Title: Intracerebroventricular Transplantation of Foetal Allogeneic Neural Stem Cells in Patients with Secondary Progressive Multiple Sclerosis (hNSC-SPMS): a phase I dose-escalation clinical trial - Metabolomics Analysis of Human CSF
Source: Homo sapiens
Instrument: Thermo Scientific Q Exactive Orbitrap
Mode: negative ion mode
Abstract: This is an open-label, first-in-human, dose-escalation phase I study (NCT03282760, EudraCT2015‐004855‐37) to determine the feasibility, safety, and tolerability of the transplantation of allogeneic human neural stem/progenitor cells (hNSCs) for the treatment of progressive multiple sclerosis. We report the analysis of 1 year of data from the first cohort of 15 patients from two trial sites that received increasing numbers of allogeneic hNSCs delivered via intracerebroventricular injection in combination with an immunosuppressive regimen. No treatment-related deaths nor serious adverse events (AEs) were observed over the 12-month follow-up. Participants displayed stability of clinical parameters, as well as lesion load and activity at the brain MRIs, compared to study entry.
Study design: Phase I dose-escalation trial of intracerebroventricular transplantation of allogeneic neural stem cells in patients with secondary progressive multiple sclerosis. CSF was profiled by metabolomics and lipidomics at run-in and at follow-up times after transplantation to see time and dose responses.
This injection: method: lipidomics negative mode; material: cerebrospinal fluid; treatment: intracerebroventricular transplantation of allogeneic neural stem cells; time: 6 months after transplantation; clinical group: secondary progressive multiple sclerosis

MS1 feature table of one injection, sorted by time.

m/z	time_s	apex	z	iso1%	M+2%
317.0713	101	6.8e4	-	-	-
395.0689	101	6.6e4	1	31	29
159.9453	101	5.6e4	-	-	-
301.0410	101	5.6e4	-	-	-
173.0243	101	3.5e4	-	-	-
367.2128	101	2.0e4	-	-	-
189.1025	101	1.9e4	-	-	-
351.0521	101	1.7e4	-	-	-
159.0555	101	1.1e4	-	-	-
360.0162	101	1.1e4	-	-	-
158.8583	101	1.0e4	-	-	-
178.5028	101	9.2e3	-	-	-
237.1608	101	8.0e3	-	-	-
333.0491	101	3.9e4	-	-	-
231.1346	101	1.7e4	-	-	-
182.0927	101	1.5e4	-	-	-
278.1509	101	1.4e4	-	-	-
226.1195	101	1.4e4	-	-	-
320.1978	101	1.3e4	-	-	-
136.0504	101	1.3e4	-	-	-
198.0764	101	1.0e4	-	-	-
243.1349	101	1.0e4	-	-	-
367.0291	101	8.9e3	-	-	-
185.1287	101	8.8e3	-	-	-
292.1671	101	8.5e3	-	-	-
477.0721	101	7.8e3	-	-	-
247.1447	102	1.0e4	-	-	-
217.0753	102	9.7e3	-	-	-
179.1181	102	9.4e3	-	-	-
235.1090	102	9.4e3	-	-	-
208.0972	102	8.3e3	-	-	-
237.0437	102	1.9e4	-	-	-
279.1637	102	1.3e4	-	-	-
285.0267	102	1.1e4	-	-	-
240.8706	102	1.0e4	-	-	-
185.0814	102	9.8e3	-	-	-
526.2527	103	2.3e4	-	-	-
313.1647	103	1.4e4	-	-	-
171.0766	103	9.1e3	-	-	-
233.1545	103	6.1e4	-	-	-
353.2003	103	1.4e4	-	-	-
171.0662	103	1.0e4	-	-	-
252.1604	103	9.2e3	-	-	-
169.0609	103	9.3e3	-	-	-
159.1016	103	9.1e3	-	-	-
156.9799	104	1.0e4	-	-	-
466.1113	104	9.9e3	-	-	-
525.2495	104	6.1e4	-	-	-
449.1735	104	2.0e4	-	-	-
218.0933	104	1.3e4	-	-	-
253.0750	104	1.2e4	-	-	-
303.0029	104	9.0e3	-	-	-
329.0736	105	1.3e4	-	-	-
310.1776	105	1.2e4	-	-	-
158.1257	105	9.2e3	-	-	-
395.2440	105	6.0e4	1	23	-
393.2283	105	1.3e4	-	-	-
524.1121	105	1.0e4	-	-	-
178.0865	105	9.6e3	-	-	-
583.2565	105	3.3e4	1	37	-
498.0933	105	1.1e4	-	-	-
286.0645	106	4.7e4	-	-	-
239.4455	106	4.4e4	-	-	-
177.0778	106	2.8e4	-	-	-
299.6209	106	1.8e4	-	-	-
315.0217	106	1.6e4	-	-	-
152.9670	106	1.4e4	-	-	-
374.9920	106	1.2e4	-	-	-
187.1332	106	8.8e3	-	-	-
151.0602	106	8.5e3	-	-	-
581.1038	106	8.4e3	-	-	-
381.0713	106	8.3e4	1	30	-
209.0667	106	4.9e4	-	-	-
287.0621	106	4.4e4	-	-	-
238.6711	106	3.2e4	-	-	-
169.0160	106	1.4e4	-	-	-
197.1175	106	1.1e4	-	-	-
321.0626	106	1.0e4	-	-	-
214.0981	106	9.0e3	-	-	-
281.1068	106	8.4e3	-	-	-
168.0188	107	2.5e4	-	-	-
287.9944	107	9.6e3	-	-	-
253.1196	107	8.3e3	-	-	-
211.0459	107	7.8e3	-	-	-
523.0810	107	1.4e4	-	-	-
388.1558	107	1.4e4	-	-	-
272.1506	107	1.2e4	-	-	-
277.1561	107	1.1e4	-	-	-
313.1768	107	8.6e3	-	-	-
229.1440	108	1.1e4	-	-	-
200.0823	108	1.0e4	-	-	-
307.1587	108	7.7e4	1	30	-
421.2267	108	2.2e4	-	-	-
273.1359	108	1.1e4	-	-	-
217.0752	108	1.0e4	-	-	-
127.0500	108	1.0e4	-	-	-
306.1823	108	9.4e3	-	-	-
176.9801	108	9.2e3	-	-	-
596.1014	108	9.0e3	-	-	-
226.1558	108	8.5e3	-	-	-
335.1901	109	2.2e4	-	-	-
433.0119	109	1.2e4	-	-	-
719.3439	109	1.2e4	-	-	-
282.1463	109	9.8e3	-	-	-
218.0931	109	9.2e3	-	-	-
274.1566	109	9.9e3	-	-	-
171.0766	109	9.7e3	-	-	-
128.0340	109	7.3e3	-	-	-
377.0038	109	9.8e4	1	26	15
304.9647	109	1.9e4	-	-	-
139.0501	109	9.4e3	-	-	-
183.1382	109	8.9e3	-	-	-
320.1979	109	7.7e3	-	-	-
293.1801	110	3.6e4	-	-	-
524.1355	110	1.0e4	-	-	-
134.8934	110	9.7e3	-	-	-
283.1920	110	7.3e3	-	-	-
294.1826	110	1.7e4	-	-	-
445.1996	110	1.5e4	-	-	-
226.9868	110	1.0e4	-	-	-
143.0814	110	8.0e3	-	-	-
160.0970	110	7.8e3	-	-	-
333.1384	111	2.8e4	-	-	-
257.1757	111	1.1e4	-	-	-
426.0540	111	8.8e3	-	-	-
296.5089	111	1.2e4	-	-	-
146.0236	111	9.1e3	-	-	-
429.3009	111	4.5e4	1	31	-
214.0981	111	1.1e4	-	-	-
169.0860	111	1.1e4	-	-	-
431.3167	111	1.0e4	-	-	-
240.1606	111	9.2e3	-	-	-
243.1350	111	8.4e3	-	-	-
222.9347	111	7.8e3	-	-	-
376.0247	112	1.4e4	-	-	-
208.0973	112	1.0e4	-	-	-
246.1249	112	1.6e4	-	-	-
245.1507	112	1.6e4	-	-	-
250.1447	112	1.2e4	-	-	-
191.1183	112	1.1e4	-	-	-
168.0769	112	9.6e3	-	-	-
143.9902	112	8.4e3	-	-	-
186.1573	112	8.2e3	-	-	-
324.1934	112	8.1e3	-	-	-
223.1198	113	1.5e4	-	-	-
219.1248	113	1.0e4	-	-	-
273.1360	113	8.9e3	-	-	-
524.1122	113	7.9e3	-	-	-
252.1717	113	7.1e3	-	-	-
277.1843	113	7.1e4	-	-	-
302.0054	113	2.8e4	-	-	-
327.1806	113	1.1e4	-	-	-
264.1717	113	1.1e4	-	-	-
159.0554	113	8.9e3	-	-	-
360.0161	113	8.3e3	-	-	-
159.1016	113	7.8e3	-	-	-
242.1396	113	1.5e4	-	-	-
375.0964	113	1.3e4	-	-	-
349.0556	114	3.6e4	-	-	-
303.0030	114	1.9e4	-	-	-
360.0848	114	1.5e4	-	-	-
168.0017	114	1.5e4	-	-	-
312.5059	114	1.4e4	-	-	-
509.1189	114	1.4e4	-	-	-
197.1540	114	1.2e4	-	-	-
283.9948	114	1.1e4	-	-	-
387.0972	114	1.0e4	-	-	-
393.1047	114	9.9e3	-	-	-
345.0684	114	9.3e3	-	-	-
178.5029	114	7.5e3	-	-	-
243.9531	114	1.3e4	-	-	-
333.2282	114	1.2e4	-	-	-
499.0722	114	1.2e4	-	-	-
222.9767	114	1.1e4	-	-	-
194.9810	114	9.8e3	-	-	-
179.0557	114	9.6e3	-	-	-
374.0993	115	1.9e4	-	-	-
278.1879	115	1.5e4	-	-	-
281.0155	115	1.2e4	-	-	-
489.2492	115	1.2e4	-	-	-
526.0907	115	1.2e4	-	-	-
242.0385	115	1.1e4	-	-	-
375.0607	115	1.1e4	-	-	-
581.1038	115	1.0e4	-	-	-
179.1181	115	9.8e3	-	-	-
211.0458	115	9.0e3	-	-	-
167.1180	115	8.9e3	-	-	-
157.7903	115	7.8e3	-	-	-
195.0769	115	1.1e4	-	-	-
243.0356	115	1.1e4	-	-	-
237.9925	115	9.9e3	-	-	-
283.1920	115	7.0e3	-	-	-
365.0319	116	1.3e4	-	-	-
337.2058	116	1.0e4	-	-	-
247.1448	116	9.3e3	-	-	-
295.2282	116	1.1e4	-	-	-
270.2522	116	1.1e4	-	-	-
179.0930	116	9.7e3	-	-	-
184.1336	116	8.7e3	-	-	-
307.1916	117	6.1e4	1	22	-
